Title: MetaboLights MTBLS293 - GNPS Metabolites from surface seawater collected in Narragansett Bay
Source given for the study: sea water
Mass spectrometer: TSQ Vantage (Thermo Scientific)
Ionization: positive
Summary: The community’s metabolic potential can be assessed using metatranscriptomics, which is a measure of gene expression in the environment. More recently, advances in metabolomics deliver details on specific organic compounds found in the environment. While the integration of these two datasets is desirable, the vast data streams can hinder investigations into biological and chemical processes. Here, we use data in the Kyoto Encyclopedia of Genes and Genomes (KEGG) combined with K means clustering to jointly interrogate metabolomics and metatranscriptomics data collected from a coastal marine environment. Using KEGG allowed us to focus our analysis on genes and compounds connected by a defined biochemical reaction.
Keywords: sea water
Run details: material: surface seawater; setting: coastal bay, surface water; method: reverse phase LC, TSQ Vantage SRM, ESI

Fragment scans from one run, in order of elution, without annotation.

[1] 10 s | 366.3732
175.046 70
197.018 128
230.917 106
276.243 72
277.087 90
285.342 95
286.319 64
292.090 70
295.254 47
306.808 124
307.864 57
321.065 354
321.877 177
322.948 196
324.975 999
325.874 812
336.800 76
338.701 62
343.419 124
345.025 204
345.829 286
347.806 137
348.322 204
349.081 54
353.973 124
356.794 106
357.419 259

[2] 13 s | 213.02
88.059 150
93.043 84
123.134 46
135.028 57
141.105 63
166.866 999
169.087 66
171.195 134
171.800 440
177.034 125
185.026 158
191.873 77
195.098 427

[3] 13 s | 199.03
68.961 142
70.937 41
72.018 60
78.951 85
80.941 161
82.992 275
84.008 52
84.915 49
86.121 58
92.919 156
95.036 181
95.971 43
96.935 306
97.896 51
99.938 105
107.027 220
107.919 51
109.082 64
110.962 171
114.000 120
121.071 178
124.084 42
125.157 57
128.025 102
156.145 41
157.922 999
163.165 97
177.921 62
180.129 116
181.074 223

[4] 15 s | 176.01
88.982 120
129.016 65
129.943 85
131.078 44
154.948 154
158.003 999
158.995 100
166.980 54

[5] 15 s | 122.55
74.874 51
78.955 132
81.013 124
87.876 52
94.992 164
96.046 119
101.914 999
103.883 912
112.961 53

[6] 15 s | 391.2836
149.074 999
149.959 905
166.927 317
167.945 133
261.163 48
261.834 83
279.066 99
280.193 339
285.224 47
319.755 58
346.154 49
350.768 88

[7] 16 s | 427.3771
128.930 387
147.002 42
251.290 69
268.957 999
286.980 411

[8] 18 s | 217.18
72.998 348
80.962 111
111.128 226
126.954 189
129.072 118
133.000 59
135.026 88
144.905 148
149.106 129
154.988 678
157.200 307
165.003 59
170.829 522
172.915 697
175.075 488
175.895 668
184.952 398
187.011 99
196.006 87
199.103 999
199.921 53

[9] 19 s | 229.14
82.941 54
129.049 256
146.951 221
183.011 42
186.939 90
187.842 225
193.125 128
211.091 999

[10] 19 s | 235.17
179.043 999
192.962 149
193.961 569
207.172 65
216.990 161

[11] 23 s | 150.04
108.068 54
122.032 81
123.024 68
128.945 212
131.850 999

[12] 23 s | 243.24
129.071 46
198.131 999
199.950 66
201.927 176
225.093 234

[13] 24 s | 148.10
77.031 70
101.046 57
102.084 71
105.013 108
119.902 105
121.099 228
124.896 119
129.950 999
135.926 227

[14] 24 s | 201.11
110.981 91
114.104 72
116.984 54
128.910 714
130.908 64
155.119 41
158.834 289
159.904 845
173.127 58
179.990 55
182.943 999

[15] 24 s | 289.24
162.055 52
207.080 43
220.800 95
238.824 43
242.984 196
247.857 999
265.814 85
271.144 224
285.993 47

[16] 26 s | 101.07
59.927 999
72.025 46
74.097 123
81.909 48
83.987 212

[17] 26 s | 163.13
72.989 156
89.068 172
90.913 195
101.021 63
105.003 85
106.998 415
116.982 171
120.963 999
121.866 433
135.073 93
139.989 92
145.030 248

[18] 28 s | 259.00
109.100 71
146.917 67
212.843 74
216.863 253
217.889 999
227.137 55
228.202 44
229.247 57
235.076 42
235.793 111
240.016 51
241.023 118
241.859 41

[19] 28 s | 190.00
129.966 83
133.104 52
144.962 93
145.956 70
147.057 70
148.066 69
149.048 999
159.059 42
163.168 48
167.005 41
168.853 213
171.086 200
172.038 304
173.042 229
177.801 123

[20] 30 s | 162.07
71.975 43
86.040 41
116.025 50
118.980 343
119.943 999
144.058 129

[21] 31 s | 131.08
73.983 51
84.997 620
85.982 84
86.989 200
109.850 169
112.932 741
113.904 999
119.019 47
131.077 360

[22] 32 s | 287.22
151.946 55
156.824 97
161.193 69
165.109 156
191.118 44
198.172 152
202.867 42
215.045 63
221.115 61
225.026 47
241.017 228
245.199 58
245.847 828
250.989 104
251.880 46
257.200 162
266.242 243
269.020 999

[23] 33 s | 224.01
121.084 49
165.010 142
176.975 198
177.932 349
182.870 999
200.834 56
205.021 48
206.169 95
208.214 99

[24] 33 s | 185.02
122.951 42
140.903 506
143.905 999
149.118 149
155.032 60
166.998 527

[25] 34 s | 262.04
132.912 51
134.871 72
167.215 136
173.071 154
190.028 91
203.117 90
205.167 186
206.136 197
210.932 122
216.159 143
217.254 59
219.086 120
220.125 884
220.970 999
231.979 123
234.291 224
245.096 334
247.180 65

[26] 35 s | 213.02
83.031 65
85.068 49
87.973 335
90.980 41
94.938 127
96.990 51
111.017 80
119.064 43
121.910 73
143.123 69
149.007 58
162.954 125
168.962 148
170.016 64
171.069 132
171.992 525
177.140 397
180.150 43
185.029 88
186.062 59
194.954 999

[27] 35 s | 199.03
66.899 154
68.897 418
70.014 62
70.933 64
71.901 131
80.913 423
82.899 861
83.875 84
84.982 125
86.007 147
91.020 56
92.974 344
95.040 394
96.982 730
98.034 98
99.969 340
100.930 56
106.915 454
109.049 112
110.903 328
113.971 256
121.045 315
122.120 65
123.078 46
124.913 155
128.168 261
135.004 138
136.129 45
139.101 87
142.127 83
156.045 71
157.198 106
157.857 999
163.143 157
180.081 136
181.088 297

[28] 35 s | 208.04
98.071 79
108.081 63
119.085 52
123.069 41
136.011 52
149.153 146
161.074 50
162.079 106
162.949 52
166.072 181
166.860 999
180.051 189
184.926 124
190.052 650
190.964 295
199.087 41

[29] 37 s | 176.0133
129.865 136
133.087 101
138.822 43
143.988 46
146.100 56
157.908 999
158.968 178

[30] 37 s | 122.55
93.961 192
94.882 353
102.073 999
103.972 241
105.024 480
113.044 57

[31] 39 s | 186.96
87.999 159
96.949 173
124.883 408
130.009 56
135.932 66
141.905 52
142.997 415
145.866 999
154.966 102
159.126 101
163.849 100
169.175 221

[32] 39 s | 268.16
140.997 47
143.131 77
162.979 55
182.117 57
194.152 210
196.120 55
212.252 124
223.036 999
225.990 63
226.928 807
231.936 205
250.085 185
250.958 49

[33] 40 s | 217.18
73.050 180
99.038 74
110.999 251
121.154 186
122.965 79
127.047 165
129.013 268
130.865 83
141.118 56
145.081 185
147.097 235
148.903 48
154.992 812
156.896 99
159.176 48
160.979 87
170.930 525
172.197 317
172.980 593
175.054 190
176.116 198
185.065 119
187.012 72
189.068 134
198.976 999
202.034 138
203.136 105

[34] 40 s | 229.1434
110.935 50
128.900 258
141.015 49
146.857 434
182.921 44
186.836 69
187.902 218
193.032 78
201.168 52
210.958 999

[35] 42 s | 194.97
88.922 68
133.043 71
134.945 144
138.044 45
152.947 50
153.842 999
166.014 99
167.066 40
177.068 141

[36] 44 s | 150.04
108.964 86
121.912 121
131.873 999

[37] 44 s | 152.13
88.931 65
89.994 243
96.015 183
106.988 227
107.904 694
109.140 79
110.064 426
110.941 881
123.910 169
125.041 99
128.978 89
130.891 132
133.948 969
134.874 999

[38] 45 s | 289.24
158.981 45
170.961 40
199.011 49
201.205 48
221.038 81
225.117 64
243.000 434
247.095 51
247.857 999
271.170 477

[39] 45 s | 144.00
58.920 215
71.041 85
72.103 42
74.032 73
82.880 54
84.909 51
86.012 76
88.016 135
97.046 47
98.121 74
101.919 109
103.041 59
122.893 120
125.945 999
126.859 371

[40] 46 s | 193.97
99.983 52
135.067 157
151.940 75
152.854 999
165.957 158
170.811 60
175.098 63
176.045 52
177.148 68
